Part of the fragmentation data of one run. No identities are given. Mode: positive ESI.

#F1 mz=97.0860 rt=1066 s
mz:55.018 int:54.8
mz:55.054 int:64.1
mz:56.050 int:32.3
mz:69.045 int:100.0
mz:69.070 int:61.3
mz:79.054 int:85.8
mz:84.095 int:26.5

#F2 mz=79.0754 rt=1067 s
mz:61.011 int:35.7
mz:62.019 int:7.7
mz:62.990 int:2.1
mz:63.998 int:100.0

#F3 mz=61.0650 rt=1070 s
mz:61.040 int:21.6
mz:61.065 int:100.0

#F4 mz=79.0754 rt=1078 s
mz:61.011 int:32.7
mz:62.019 int:7.7
mz:62.990 int:3.3
mz:63.998 int:100.0

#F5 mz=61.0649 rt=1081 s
mz:61.040 int:19.7
mz:61.065 int:100.0

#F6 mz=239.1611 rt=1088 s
mz:89.060 int:11.1
mz:95.086 int:7.4
mz:109.101 int:9.1
mz:169.101 int:7.0
mz:183.117 int:7.7
mz:197.133 int:11.2
mz:211.112 int:5.2
mz:221.153 int:7.7
mz:225.043 int:7.6
mz:239.162 int:100.0

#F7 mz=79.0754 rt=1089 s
mz:61.011 int:36.2
mz:62.019 int:9.3
mz:62.990 int:3.8
mz:63.998 int:100.0

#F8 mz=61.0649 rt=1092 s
mz:61.040 int:18.6
mz:61.065 int:100.0
mz:61.087 int:0.6

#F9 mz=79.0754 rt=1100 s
mz:61.011 int:33.9
mz:62.019 int:7.8
mz:62.990 int:3.4
mz:63.998 int:100.0

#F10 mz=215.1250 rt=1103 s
mz:74.096 int:1.9
mz:81.070 int:1.5
mz:145.101 int:1.9
mz:159.117 int:2.0
mz:173.096 int:2.0
mz:173.132 int:1.4
mz:187.112 int:1.4
mz:187.148 int:1.8
mz:197.133 int:2.2
mz:215.125 int:100.0

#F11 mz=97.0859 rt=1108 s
mz:55.054 int:78.3
mz:56.050 int:74.8
mz:67.054 int:52.4
mz:69.033 int:43.0
mz:69.045 int:84.6
mz:69.070 int:100.0
mz:78.069 int:42.9
mz:79.054 int:85.2
mz:81.911 int:36.5
mz:92.072 int:35.5

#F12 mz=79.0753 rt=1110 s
mz:61.011 int:33.4
mz:62.019 int:7.7
mz:62.990 int:2.2
mz:63.998 int:100.0

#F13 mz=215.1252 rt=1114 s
mz:81.070 int:1.1
mz:131.086 int:1.2
mz:145.101 int:1.2
mz:159.117 int:2.0
mz:171.117 int:1.2
mz:173.096 int:1.6
mz:187.149 int:1.8
mz:197.133 int:1.8
mz:201.025 int:2.0
mz:215.125 int:100.0

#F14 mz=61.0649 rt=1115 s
mz:61.040 int:18.3
mz:61.065 int:100.0
mz:61.087 int:0.6

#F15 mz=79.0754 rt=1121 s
mz:61.011 int:32.2
mz:62.019 int:8.9
mz:62.990 int:3.2
mz:63.998 int:100.0

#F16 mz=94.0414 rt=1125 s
mz:53.039 int:2.0
mz:60.936 int:1.2
mz:60.942 int:1.2
mz:66.046 int:14.5
mz:94.041 int:100.0

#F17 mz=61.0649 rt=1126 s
mz:61.040 int:15.7
mz:61.065 int:100.0
mz:61.087 int:0.7

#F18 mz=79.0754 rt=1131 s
mz:61.011 int:33.0
mz:62.019 int:8.5
mz:62.990 int:3.2
mz:63.998 int:100.0

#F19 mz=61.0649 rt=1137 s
mz:61.040 int:13.5
mz:61.065 int:100.0

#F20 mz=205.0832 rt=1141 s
mz:71.060 int:14.9
mz:87.044 int:14.9
mz:109.101 int:13.8
mz:116.107 int:20.4
mz:121.101 int:20.8
mz:135.117 int:16.4
mz:159.117 int:12.8
mz:187.112 int:15.5
mz:187.148 int:19.3
mz:205.084 int:100.0

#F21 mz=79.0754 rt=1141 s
mz:50.028 int:1.1
mz:61.011 int:35.3
mz:62.019 int:7.7
mz:62.990 int:3.1
mz:63.998 int:100.0

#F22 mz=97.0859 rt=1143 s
mz:53.920 int:29.2
mz:55.018 int:32.3
mz:56.050 int:61.9
mz:69.045 int:100.0
mz:69.070 int:39.3
mz:77.929 int:27.9
mz:79.054 int:40.3

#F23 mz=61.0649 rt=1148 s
mz:61.040 int:15.4
mz:61.065 int:100.0
mz:61.084 int:12.7

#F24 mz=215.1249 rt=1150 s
mz:74.096 int:2.0
mz:145.101 int:1.2
mz:159.080 int:1.1
mz:159.117 int:1.8
mz:171.014 int:1.2
mz:173.133 int:1.7
mz:187.148 int:1.0
mz:201.024 int:2.1
mz:210.909 int:1.5
mz:215.125 int:100.0

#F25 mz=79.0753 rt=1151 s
mz:61.011 int:31.0
mz:62.019 int:7.7
mz:62.990 int:3.9
mz:63.998 int:100.0
mz:74.096 int:1.2

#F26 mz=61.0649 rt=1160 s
mz:61.040 int:13.9
mz:61.065 int:100.0
mz:61.084 int:14.6

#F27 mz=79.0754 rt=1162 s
mz:61.011 int:33.8
mz:62.019 int:7.2
mz:62.990 int:5.3
mz:63.998 int:100.0
mz:69.016 int:1.3
mz:74.096 int:1.3

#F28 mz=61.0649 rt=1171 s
mz:61.040 int:12.3
mz:61.065 int:100.0
mz:61.084 int:14.2

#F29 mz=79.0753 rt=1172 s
mz:61.011 int:38.5
mz:62.019 int:6.5
mz:62.990 int:2.5
mz:63.998 int:100.0

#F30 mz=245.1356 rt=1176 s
mz:115.039 int:1.2
mz:187.009 int:0.8
mz:201.025 int:14.8
mz:208.831 int:1.2
mz:215.040 int:4.6
mz:217.020 int:1.3
mz:227.143 int:0.7
mz:227.179 int:1.1
mz:231.035 int:13.2
mz:245.136 int:100.0

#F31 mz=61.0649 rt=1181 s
mz:61.040 int:15.1
mz:61.065 int:100.0
mz:61.084 int:15.6

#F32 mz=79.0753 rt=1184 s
mz:61.011 int:32.8
mz:62.019 int:8.6
mz:62.990 int:3.3
mz:63.998 int:100.0
mz:72.951 int:1.2

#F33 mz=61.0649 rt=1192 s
mz:61.040 int:16.3
mz:61.065 int:100.0
mz:61.084 int:19.0

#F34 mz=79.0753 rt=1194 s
mz:61.011 int:31.0
mz:62.018 int:7.3
mz:62.990 int:2.8
mz:63.998 int:100.0

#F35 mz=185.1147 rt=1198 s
mz:86.872 int:3.7
mz:106.914 int:3.1
mz:139.042 int:5.5
mz:157.102 int:5.5
mz:185.115 int:100.0

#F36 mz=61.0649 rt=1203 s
mz:61.040 int:14.1
mz:61.065 int:100.0
mz:61.084 int:20.6

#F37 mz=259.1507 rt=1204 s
mz:122.983 int:0.9
mz:129.018 int:1.0
mz:185.030 int:0.9
mz:200.092 int:0.7
mz:201.024 int:2.4
mz:215.040 int:24.7
mz:231.035 int:1.6
mz:241.195 int:0.7
mz:245.051 int:13.5
mz:259.151 int:100.0

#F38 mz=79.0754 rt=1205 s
mz:52.034 int:1.0
mz:61.011 int:34.1
mz:62.019 int:5.9
mz:62.990 int:3.8
mz:63.998 int:100.0
mz:67.964 int:1.1

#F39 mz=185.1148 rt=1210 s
mz:139.042 int:5.3
mz:149.133 int:4.3
mz:153.089 int:4.8
mz:157.101 int:5.0
mz:171.014 int:4.0
mz:180.231 int:3.6
mz:185.115 int:100.0

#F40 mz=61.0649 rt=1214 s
mz:61.040 int:13.3
mz:61.065 int:100.0
mz:61.084 int:22.6

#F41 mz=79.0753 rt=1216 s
mz:51.908 int:1.6
mz:53.010 int:1.4
mz:61.011 int:42.2
mz:62.019 int:10.9
mz:62.990 int:3.7
mz:63.998 int:100.0
mz:77.045 int:1.8

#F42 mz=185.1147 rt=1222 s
mz:54.066 int:3.7
mz:78.925 int:3.6
mz:88.031 int:3.7
mz:185.115 int:100.0

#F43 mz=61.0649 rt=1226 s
mz:61.040 int:13.0
mz:61.065 int:100.0
mz:61.084 int:23.0

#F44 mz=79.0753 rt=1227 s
mz:61.011 int:32.4
mz:62.019 int:7.9
mz:62.990 int:4.2
mz:63.998 int:100.0

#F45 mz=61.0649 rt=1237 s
mz:61.040 int:15.2
mz:61.065 int:100.0
mz:61.084 int:26.1

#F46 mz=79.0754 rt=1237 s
mz:56.952 int:1.8
mz:61.011 int:37.9
mz:62.019 int:10.5
mz:62.990 int:3.2
mz:63.998 int:100.0

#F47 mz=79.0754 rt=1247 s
mz:50.502 int:2.1
mz:61.011 int:33.9
mz:62.019 int:8.6
mz:62.990 int:3.1
mz:63.998 int:100.0
mz:66.941 int:1.4

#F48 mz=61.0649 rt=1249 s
mz:61.040 int:11.1
mz:61.065 int:100.0
mz:61.084 int:27.6

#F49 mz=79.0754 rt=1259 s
mz:61.011 int:32.7
mz:62.019 int:6.9
mz:62.990 int:3.1
mz:63.998 int:100.0

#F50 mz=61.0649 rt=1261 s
mz:53.051 int:0.6
mz:61.065 int:100.0

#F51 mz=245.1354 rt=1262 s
mz:90.977 int:0.5
mz:115.039 int:0.8
mz:187.009 int:1.0
mz:201.025 int:13.8
mz:206.857 int:1.3
mz:206.869 int:0.5
mz:215.040 int:5.3
mz:217.020 int:1.0
mz:231.035 int:12.8
mz:245.136 int:100.0

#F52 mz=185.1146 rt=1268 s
mz:56.928 int:3.3
mz:107.870 int:3.7
mz:125.006 int:3.4
mz:153.089 int:5.2
mz:185.115 int:100.0

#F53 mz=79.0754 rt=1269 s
mz:61.011 int:30.8
mz:62.019 int:8.2
mz:62.990 int:3.3
mz:63.998 int:100.0

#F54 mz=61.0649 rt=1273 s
mz:61.040 int:12.4
mz:61.065 int:100.0
mz:61.084 int:34.1

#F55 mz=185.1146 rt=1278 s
mz:53.028 int:3.7
mz:106.142 int:3.1
mz:185.115 int:100.0

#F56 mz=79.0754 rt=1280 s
mz:61.011 int:30.7
mz:62.019 int:6.9
mz:62.990 int:2.4
mz:63.998 int:100.0

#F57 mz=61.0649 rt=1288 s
mz:61.040 int:12.4
mz:61.065 int:100.0
mz:61.084 int:36.9

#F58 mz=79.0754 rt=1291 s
mz:61.011 int:30.9
mz:62.019 int:8.8
mz:62.990 int:3.9
mz:63.998 int:100.0
mz:65.026 int:1.4
mz:65.059 int:1.5
mz:76.436 int:1.8

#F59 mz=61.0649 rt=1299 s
mz:61.040 int:14.4
mz:61.065 int:100.0
mz:61.084 int:38.9

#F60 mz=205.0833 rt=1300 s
mz:68.941 int:4.8
mz:116.107 int:36.4
mz:116.972 int:5.1
mz:149.023 int:5.3
mz:205.084 int:100.0

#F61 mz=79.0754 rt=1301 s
mz:61.011 int:37.2
mz:62.019 int:8.4
mz:62.990 int:3.3
mz:63.998 int:100.0

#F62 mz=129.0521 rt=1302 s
mz:78.101 int:63.7
mz:86.096 int:89.9
mz:88.981 int:68.6
mz:89.063 int:65.6
mz:90.869 int:51.2
mz:112.076 int:100.0
mz:129.052 int:66.0

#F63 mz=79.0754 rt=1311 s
mz:61.011 int:35.5
mz:62.019 int:8.0
mz:62.990 int:3.9
mz:63.998 int:100.0
mz:71.019 int:1.6
mz:74.096 int:2.4

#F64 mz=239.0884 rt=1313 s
mz:89.060 int:13.3
mz:90.977 int:5.4
mz:133.086 int:4.9
mz:186.140 int:1.8
mz:239.089 int:100.0

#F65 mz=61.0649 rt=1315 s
mz:60.946 int:0.7
mz:61.040 int:13.1
mz:61.065 int:100.0
mz:61.084 int:43.7

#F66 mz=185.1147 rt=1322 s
mz:153.089 int:5.1
mz:167.107 int:3.2
mz:167.176 int:2.6
mz:185.115 int:100.0

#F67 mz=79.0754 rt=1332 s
mz:59.990 int:1.6
mz:61.011 int:35.1
mz:62.019 int:10.0
mz:62.990 int:2.8
mz:63.998 int:100.0
mz:71.883 int:1.9
mz:72.927 int:1.7

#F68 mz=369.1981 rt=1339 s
mz:90.977 int:19.5
mz:301.211 int:100.0
mz:369.202 int:1.3

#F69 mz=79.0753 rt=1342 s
mz:61.011 int:41.7
mz:62.019 int:6.8
mz:62.990 int:2.8
mz:63.927 int:1.6
mz:63.998 int:100.0
mz:76.884 int:1.6

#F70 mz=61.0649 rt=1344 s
mz:61.040 int:13.0
mz:61.065 int:100.0
mz:61.084 int:39.3

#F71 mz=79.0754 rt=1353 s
mz:61.011 int:33.8
mz:62.019 int:8.6
mz:62.990 int:4.5
mz:63.998 int:100.0
mz:65.706 int:1.8
mz:74.097 int:1.7

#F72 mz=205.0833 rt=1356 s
mz:56.906 int:4.9
mz:64.072 int:5.7
mz:71.061 int:6.2
mz:73.913 int:5.3
mz:96.861 int:5.5
mz:107.861 int:5.7
mz:111.945 int:5.3
mz:116.107 int:17.6
mz:149.023 int:7.4
mz:205.084 int:100.0

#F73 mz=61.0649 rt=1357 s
mz:56.954 int:0.9
mz:61.065 int:100.0

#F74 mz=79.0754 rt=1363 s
mz:50.121 int:2.1
mz:56.198 int:2.0
mz:61.011 int:37.6
mz:62.019 int:8.7
mz:62.990 int:2.6
mz:63.998 int:100.0
mz:65.633 int:2.1
mz:70.899 int:2.0

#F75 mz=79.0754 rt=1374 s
mz:51.961 int:1.6
mz:56.003 int:1.7
mz:61.011 int:36.3
mz:62.019 int:7.7
mz:62.990 int:3.6
mz:63.998 int:100.0
mz:71.847 int:1.9

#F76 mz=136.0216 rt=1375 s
mz:53.047 int:0.9
mz:79.094 int:1.1
mz:136.022 int:100.0

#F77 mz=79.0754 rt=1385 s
mz:61.011 int:33.5
mz:62.019 int:8.9
mz:62.990 int:3.7
mz:63.998 int:100.0

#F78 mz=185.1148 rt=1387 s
mz:76.933 int:4.2
mz:139.043 int:5.3
mz:185.115 int:100.0

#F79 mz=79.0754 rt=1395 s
mz:55.724 int:1.9
mz:57.509 int:2.1
mz:61.011 int:30.3
mz:62.019 int:7.1
mz:62.990 int:3.1
mz:63.998 int:100.0
mz:67.764 int:2.1
mz:77.368 int:2.0

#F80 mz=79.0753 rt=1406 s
mz:53.307 int:1.9
mz:57.854 int:1.9
mz:61.011 int:35.6
mz:62.019 int:7.4
mz:62.990 int:4.1
mz:63.012 int:1.8
mz:63.998 int:100.0
mz:77.045 int:1.9

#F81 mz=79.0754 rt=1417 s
mz:59.019 int:1.7
mz:61.011 int:33.3
mz:62.000 int:2.0
mz:62.019 int:7.9
mz:62.930 int:1.9
mz:62.990 int:2.7
mz:63.998 int:100.0
mz:70.053 int:1.8

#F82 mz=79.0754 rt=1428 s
mz:61.011 int:37.0
mz:62.019 int:6.7
mz:62.990 int:4.1
mz:63.998 int:100.0

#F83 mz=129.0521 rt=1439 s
mz:69.070 int:97.3
mz:74.096 int:100.0
mz:103.970 int:86.0
mz:110.065 int:86.6
mz:112.076 int:83.8
mz:129.052 int:90.4

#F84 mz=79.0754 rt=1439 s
mz:61.011 int:38.0
mz:62.019 int:7.7
mz:62.990 int:4.2
mz:63.998 int:100.0
mz:73.842 int:2.1

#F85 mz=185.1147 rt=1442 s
mz:153.089 int:5.6
mz:171.014 int:4.9
mz:185.115 int:100.0

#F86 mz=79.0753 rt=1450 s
mz:52.298 int:2.0
mz:55.715 int:2.1
mz:57.017 int:1.8
mz:61.011 int:35.1
mz:62.019 int:7.2
mz:62.918 int:1.9
mz:62.990 int:4.3
mz:63.998 int:100.0

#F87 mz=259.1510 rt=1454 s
mz:183.013 int:0.5
mz:185.030 int:1.5
mz:197.029 int:0.6
mz:201.024 int:3.1
mz:210.873 int:0.6
mz:215.040 int:35.7
mz:229.055 int:0.7
mz:231.035 int:2.1
mz:245.051 int:25.2
mz:259.151 int:100.0

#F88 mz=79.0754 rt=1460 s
mz:58.406 int:2.0
mz:61.011 int:38.0
mz:62.019 int:9.7
mz:62.990 int:4.6
mz:63.998 int:100.0
mz:72.519 int:2.1
mz:77.325 int:1.9

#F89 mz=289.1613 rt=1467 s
mz:90.977 int:100.0
mz:220.935 int:10.4
mz:289.162 int:88.6

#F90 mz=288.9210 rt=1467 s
mz:90.977 int:100.0
mz:220.935 int:11.6

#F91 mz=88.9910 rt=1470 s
mz:56.965 int:3.3
mz:57.034 int:4.7
mz:71.068 int:6.5
mz:72.044 int:100.0

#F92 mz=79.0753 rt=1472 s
mz:61.011 int:34.4
mz:62.019 int:5.3
mz:62.990 int:3.6
mz:63.998 int:100.0
mz:73.988 int:1.7
mz:74.941 int:1.6

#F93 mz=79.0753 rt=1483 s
mz:61.011 int:36.4
mz:62.019 int:7.0
mz:63.998 int:100.0

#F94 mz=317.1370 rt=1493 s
mz:104.071 int:12.3
mz:122.081 int:100.0
mz:196.064 int:4.4
mz:281.102 int:5.2
mz:317.136 int:8.4

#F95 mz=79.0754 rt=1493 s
mz:50.897 int:1.2
mz:59.890 int:1.3
mz:61.011 int:36.0
mz:62.019 int:7.5
mz:62.990 int:2.8
mz:63.998 int:100.0

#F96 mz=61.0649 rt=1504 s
mz:61.040 int:14.5
mz:61.065 int:100.0
mz:61.087 int:0.5

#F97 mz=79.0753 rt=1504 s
mz:61.011 int:34.4
mz:62.019 int:6.2
mz:62.990 int:2.1
mz:63.998 int:100.0

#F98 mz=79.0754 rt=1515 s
mz:51.910 int:1.1
mz:61.011 int:35.9
mz:62.019 int:7.4
mz:62.990 int:3.0
mz:63.998 int:100.0
mz:68.979 int:1.1

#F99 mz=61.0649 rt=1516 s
mz:61.040 int:28.8
mz:61.065 int:100.0
mz:61.084 int:16.6

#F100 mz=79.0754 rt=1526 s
mz:61.011 int:34.7
mz:62.019 int:9.3
mz:62.990 int:3.3
mz:63.998 int:100.0

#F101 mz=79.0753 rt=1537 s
mz:61.011 int:35.1
mz:62.019 int:7.9
mz:62.990 int:3.9
mz:63.998 int:100.0

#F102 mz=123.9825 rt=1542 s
mz:56.050 int:78.3
mz:59.930 int:87.0
mz:68.881 int:27.6
mz:82.074 int:36.8
mz:83.060 int:37.9
mz:89.890 int:26.8
mz:106.075 int:100.0
mz:107.085 int:29.4
mz:109.967 int:81.9

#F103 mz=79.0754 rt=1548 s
mz:61.011 int:36.8
mz:62.019 int:7.9
mz:62.990 int:3.5
mz:63.998 int:100.0

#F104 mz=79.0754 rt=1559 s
mz:61.011 int:34.4
mz:62.019 int:8.0
mz:62.990 int:3.6
mz:63.998 int:100.0

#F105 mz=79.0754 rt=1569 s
mz:61.011 int:34.5
mz:62.019 int:7.7
mz:62.990 int:3.1
mz:63.998 int:100.0

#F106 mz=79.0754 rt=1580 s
mz:61.011 int:36.0
mz:62.019 int:8.3
mz:62.990 int:3.3
mz:63.998 int:100.0

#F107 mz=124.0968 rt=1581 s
mz:56.050 int:97.9
mz:59.930 int:57.5
mz:82.065 int:35.9
mz:82.073 int:60.8
mz:91.949 int:32.3
mz:96.045 int:42.1
mz:96.081 int:31.4
mz:104.071 int:100.0
mz:106.075 int:95.7
mz:109.967 int:79.7

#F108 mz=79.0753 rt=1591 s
mz:61.011 int:35.6
mz:62.019 int:8.0
mz:62.990 int:3.4
mz:63.998 int:100.0

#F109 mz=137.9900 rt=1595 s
mz:50.916 int:48.8
mz:79.873 int:57.6
mz:85.027 int:53.7
mz:91.114 int:57.0
mz:105.964 int:100.0
mz:120.081 int:48.3
mz:121.028 int:55.1

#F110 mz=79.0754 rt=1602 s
mz:61.011 int:33.8
mz:62.019 int:7.9
mz:62.990 int:3.4
mz:63.998 int:100.0

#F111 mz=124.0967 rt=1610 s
mz:56.050 int:97.3
mz:59.930 int:53.0
mz:82.065 int:25.7
mz:82.073 int:40.1
mz:83.060 int:31.0
mz:91.948 int:41.1
mz:96.044 int:53.3
mz:96.081 int:26.7
mz:104.071 int:56.3
mz:106.075 int:100.0

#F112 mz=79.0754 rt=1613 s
mz:61.011 int:34.0
mz:62.019 int:7.2
mz:62.990 int:3.8
mz:63.998 int:100.0

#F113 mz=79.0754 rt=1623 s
mz:61.011 int:35.6
mz:62.019 int:7.7
mz:62.990 int:3.6
mz:63.998 int:100.0

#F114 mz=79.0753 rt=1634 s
mz:61.011 int:33.9
mz:62.019 int:8.0
mz:62.990 int:3.3
mz:63.998 int:100.0

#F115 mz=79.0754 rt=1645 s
mz:61.011 int:35.2
mz:62.019 int:7.6
mz:62.990 int:3.7
mz:63.998 int:100.0

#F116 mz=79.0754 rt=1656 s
mz:61.011 int:33.8
mz:62.019 int:8.5
mz:62.990 int:3.8
mz:63.998 int:100.0

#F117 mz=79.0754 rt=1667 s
mz:61.011 int:33.5
mz:62.019 int:7.0
mz:62.990 int:3.3
mz:63.998 int:100.0

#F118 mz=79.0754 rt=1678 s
mz:61.011 int:36.0
mz:62.019 int:8.0
mz:62.990 int:3.1
mz:63.998 int:100.0

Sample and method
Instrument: Q Exactive HF
Preparation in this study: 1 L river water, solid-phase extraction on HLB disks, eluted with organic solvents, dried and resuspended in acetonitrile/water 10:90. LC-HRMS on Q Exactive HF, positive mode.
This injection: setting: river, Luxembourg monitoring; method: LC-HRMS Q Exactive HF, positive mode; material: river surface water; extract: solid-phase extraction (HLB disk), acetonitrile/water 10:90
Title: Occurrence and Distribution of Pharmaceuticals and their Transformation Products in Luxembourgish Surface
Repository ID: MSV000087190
